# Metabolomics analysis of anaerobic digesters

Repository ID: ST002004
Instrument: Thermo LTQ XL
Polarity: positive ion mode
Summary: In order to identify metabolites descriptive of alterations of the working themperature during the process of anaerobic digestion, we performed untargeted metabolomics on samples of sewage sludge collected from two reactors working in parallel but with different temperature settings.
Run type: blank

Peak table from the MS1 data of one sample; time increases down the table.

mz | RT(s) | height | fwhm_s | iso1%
466.624 | 641 | 6.6e3 | 10 | -
370.295 | 642 | 1.2e4 | 67 | -
286.132 | 642 | 8.3e3 | 6 | -
77.003 | 642 | 6.5e3 | 15 | -
104.992 | 642 | 2.4e5 | 17 | -
88.075 | 642 | 1.2e5 | 35 | -
419.276 | 643 | 2.6e4 | 37 | -
330.077 | 643 | 1.7e4 | 18 | -
308.089 | 643 | 1.0e4 | 7 | -
309.098 | 644 | 5.8e4 | 41 | -
222.005 | 644 | 2.6e4 | 38 | -
508.332 | 644 | 9.1e3 | 8 | -
267.172 | 644 | 7.7e3 | 21 | -
78.955 | 644 | 6.4e3 | 10 | -
286.107 | 645 | 7.9e4 | 23 | -
286.106 | 645 | 5.4e4 | 19 | -
105.042 | 645 | 2.7e4 | 18 | -
164.106 | 646 | 4.6e4 | 9 | -
240.999 | 646 | 2.7e4 | 29 | -
382.028 | 646 | 1.9e4 | 38 | -
241.049 | 646 | 1.0e4 | 21 | -
311.095 | 646 | 8.7e3 | 41 | -
131.162 | 646 | 8.5e3 | 21 | -
98.918 | 646 | 7.7e3 | 22 | -
420.280 | 646 | 7.0e3 | 7 | -
180.978 | 647 | 6.7e4 | 37 | -
268.096 | 647 | 3.7e4 | 4 | -
346.051 | 647 | 1.8e4 | 11 | -
112.895 | 647 | 1.7e4 | 14 | -
186.995 | 647 | 1.6e4 | 15 | -
180.987 | 647 | 1.3e4 | 14 | -
122.964 | 647 | 1.3e4 | 27 | -
66.149 | 647 | 1.0e4 | 86 | -
286.098 | 648 | 2.9e4 | 13 | -
459.633 | 648 | 1.2e4 | 10 | -
546.399 | 648 | 1.2e4 | 33 | -
222.152 | 648 | 1.1e4 | 32 | -
384.025 | 648 | 1.1e4 | 18 | -
193.143 | 648 | 9.3e3 | 18 | -
207.159 | 648 | 9.2e3 | 52 | -
463.302 | 649 | 3.1e4 | 34 | -
262.981 | 649 | 2.5e4 | 22 | -
114.091 | 649 | 1.1e4 | 15 | -
268.081 | 649 | 7.5e3 | 6 | -
204.141 | 650 | 2.2e4 | 29 | -
114.892 | 650 | 8.8e3 | 9 | -
411.321 | 650 | 8.1e3 | 4 | -
202.969 | 651 | 1.7e4 | 19 | -
287.121 | 651 | 1.3e4 | 14 | -
165.109 | 652 | 1.7e5 | 13 | -
204.016 | 652 | 1.1e4 | 23 | -
80.948 | 652 | 7.9e3 | 21 | -
104.107 | 653 | 1.4e4 | 5 | -
96.922 | 653 | 1.2e4 | 26 | -
274.273 | 653 | 9.7e3 | 12 | -
327.070 | 653 | 8.4e3 | 14 | -
328.063 | 654 | 7.9e3 | 8 | -
281.189 | 655 | 1.5e4 | 11 | -
288.121 | 655 | 1.4e4 | 21 | -
610.175 | 655 | 1.3e4 | 27 | -
266.157 | 655 | 1.3e4 | 60 | -
133.027 | 655 | 1.2e4 | 6 | -
237.969 | 655 | 1.1e4 | 6 | -
196.868 | 655 | 1.1e4 | 16 | -
142.938 | 655 | 1.1e4 | 13 | -
82.026 | 655 | 6.1e3 | 6 | -
118.086 | 656 | 2.3e5 | 9 | -
449.216 | 656 | 5.1e4 | 27 | 17
593.201 | 656 | 5.0e4 | 33 | -
310.092 | 656 | 3.9e4 | 43 | -
158.912 | 656 | 3.2e4 | 9 | -
458.635 | 656 | 2.1e4 | 49 | 68
263.178 | 656 | 1.9e4 | 9 | -
153.090 | 656 | 1.5e4 | 7 | -
444.018 | 656 | 1.2e4 | 9 | -
123.091 | 657 | 3.0e5 | 26 | -
165.109 | 657 | 2.7e5 | 32 | 5
176.139 | 657 | 1.1e5 | 19 | 6
288.117 | 657 | 3.8e4 | 63 | -
174.886 | 657 | 2.2e4 | 20 | -
117.113 | 657 | 1.9e4 | 19 | -
286.132 | 657 | 1.1e4 | 21 | -
146.099 | 657 | 1.1e4 | 22 | -
391.284 | 657 | 1.0e4 | 33 | -
155.154 | 657 | 6.4e3 | 7 | -
590.424 | 657 | 6.0e3 | 7 | -
164.106 | 658 | 6.5e4 | 6 | -
218.974 | 658 | 1.5e4 | 21 | -
117.113 | 658 | 1.5e4 | 33 | -
305.087 | 658 | 8.7e3 | 9 | -
262.201 | 658 | 6.5e3 | 12 | -
242.087 | 658 | 2.3e4 | 40 | -
594.203 | 658 | 1.4e4 | 29 | -
610.180 | 658 | 1.3e4 | 6 | -
459.635 | 658 | 7.8e3 | 16 | -
256.880 | 658 | 6.9e3 | 5 | -
69.044 | 658 | 6.8e3 | 6 | -
61.047 | 658 | 6.7e3 | 7 | -
270.093 | 659 | 1.3e4 | 22 | -
372.347 | 659 | 1.1e4 | 14 | -
77.004 | 659 | 6.3e3 | 8 | -
286.138 | 660 | 1.2e4 | 9 | -
571.219 | 661 | 1.6e4 | 37 | -
286.183 | 662 | 1.3e4 | 29 | -
338.967 | 662 | 9.7e3 | 4 | -
268.081 | 662 | 9.5e3 | 10 | -
406.202 | 662 | 6.8e3 | 4 | -
286.121 | 663 | 6.6e4 | 29 | -
105.042 | 663 | 2.3e4 | 27 | -
551.354 | 663 | 1.0e4 | 11 | -
302.305 | 663 | 9.7e3 | 12 | -
328.321 | 663 | 7.2e3 | 7 | -
56.049 | 663 | 5.9e3 | 5 | -
286.092 | 664 | 1.6e4 | 10 | -
164.079 | 664 | 1.4e4 | 21 | -
164.140 | 664 | 1.4e4 | 25 | -
269.101 | 664 | 1.1e4 | 31 | -
124.087 | 664 | 1.1e4 | 11 | -
286.044 | 664 | 1.1e4 | 30 | -
508.331 | 664 | 1.1e4 | 10 | -
288.117 | 665 | 3.8e4 | 18 | -
199.180 | 665 | 8.5e3 | 19 | -
193.144 | 665 | 6.8e3 | 9 | -
109.075 | 665 | 5.2e3 | 6 | -
166.113 | 666 | 1.4e4 | 26 | -
601.189 | 666 | 8.4e3 | 11 | -
406.073 | 667 | 1.0e4 | 6 | -
268.097 | 667 | 4.3e4 | 14 | -
553.208 | 667 | 1.6e4 | 42 | -
146.093 | 667 | 1.6e4 | 24 | -
287.121 | 667 | 1.1e4 | 26 | -
289.113 | 668 | 2.5e4 | 37 | -
611.172 | 668 | 1.4e4 | 22 | -
151.096 | 668 | 1.1e4 | 14 | -
158.985 | 668 | 9.5e3 | 18 | -
98.975 | 669 | 9.0e3 | 7 | -
326.067 | 670 | 7.7e4 | 28 | -
146.094 | 670 | 1.9e4 | 16 | -
324.061 | 670 | 1.7e4 | 29 | -
243.287 | 670 | 9.9e3 | 30 | -
255.600 | 670 | 7.8e3 | 29 | -
202.969 | 670 | 6.0e3 | 5 | -
594.204 | 671 | 1.5e4 | 12 | -
122.964 | 671 | 1.0e4 | 10 | -
269.097 | 671 | 9.6e3 | 11 | -
554.211 | 671 | 8.2e3 | 7 | -
378.321 | 671 | 6.4e3 | 10 | -
77.071 | 672 | 1.4e4 | 33 | -
524.305 | 672 | 8.8e3 | 12 | -
124.086 | 672 | 7.6e3 | 19 | -
193.144 | 673 | 9.0e3 | 12 | -
112.895 | 674 | 2.2e4 | 11 | -
455.347 | 674 | 1.2e4 | 35 | -
153.090 | 674 | 7.5e3 | 6 | -
268.085 | 674 | 6.7e3 | 8 | -
164.122 | 675 | 1.1e4 | 12 | -
241.049 | 675 | 1.0e4 | 25 | -
384.026 | 675 | 1.0e4 | 4 | -
288.121 | 675 | 9.5e3 | 7 | -
155.154 | 675 | 9.2e3 | 12 | -
286.144 | 675 | 8.4e3 | 6 | -
194.687 | 675 | 8.4e3 | 15 | -
180.987 | 675 | 7.1e3 | 5 | -
286.128 | 676 | 2.8e4 | 23 | -
164.116 | 676 | 2.7e4 | 12 | -
222.151 | 676 | 1.8e4 | 11 | -
316.985 | 676 | 1.3e4 | 52 | -
467.621 | 676 | 7.7e3 | 9 | -
196.868 | 676 | 7.0e3 | 5 | -
107.055 | 676 | 6.7e3 | 6 | -
309.098 | 677 | 3.8e4 | 8 | -
164.107 | 679 | 3.8e4 | 10 | -
324.075 | 679 | 2.9e4 | 17 | -
269.100 | 679 | 1.3e4 | 26 | -
286.254 | 679 | 1.2e4 | 188 | -
450.649 | 679 | 1.0e4 | 12 | -
100.112 | 679 | 1.0e4 | 6 | -
98.975 | 679 | 9.3e3 | 13 | -
328.064 | 680 | 6.9e3 | 9 | -
324.062 | 681 | 2.2e4 | 12 | -
467.124 | 681 | 1.2e4 | 13 | -
311.095 | 681 | 8.3e3 | 6 | -
609.678 | 681 | 7.8e3 | 13 | -
411.321 | 681 | 6.7e3 | 7 | -
610.176 | 682 | 2.0e4 | 23 | -
274.274 | 682 | 1.6e4 | 30 | -
391.284 | 682 | 1.2e4 | 27 | -
151.096 | 683 | 1.3e4 | 5 | -
204.015 | 683 | 1.0e4 | 27 | -
268.081 | 683 | 7.9e3 | 7 | -
288.117 | 683 | 3.7e4 | 31 | -
358.367 | 683 | 1.0e4 | 6 | -
80.993 | 684 | 1.5e4 | 24 | -
327.069 | 684 | 1.3e4 | 21 | -
286.137 | 684 | 1.2e4 | 6 | -
524.305 | 684 | 1.1e4 | 14 | -
568.331 | 684 | 9.1e3 | 13 | -
290.106 | 684 | 7.8e3 | 7 | -
153.090 | 684 | 6.7e3 | 6 | -
268.103 | 685 | 5.0e4 | 104 | -
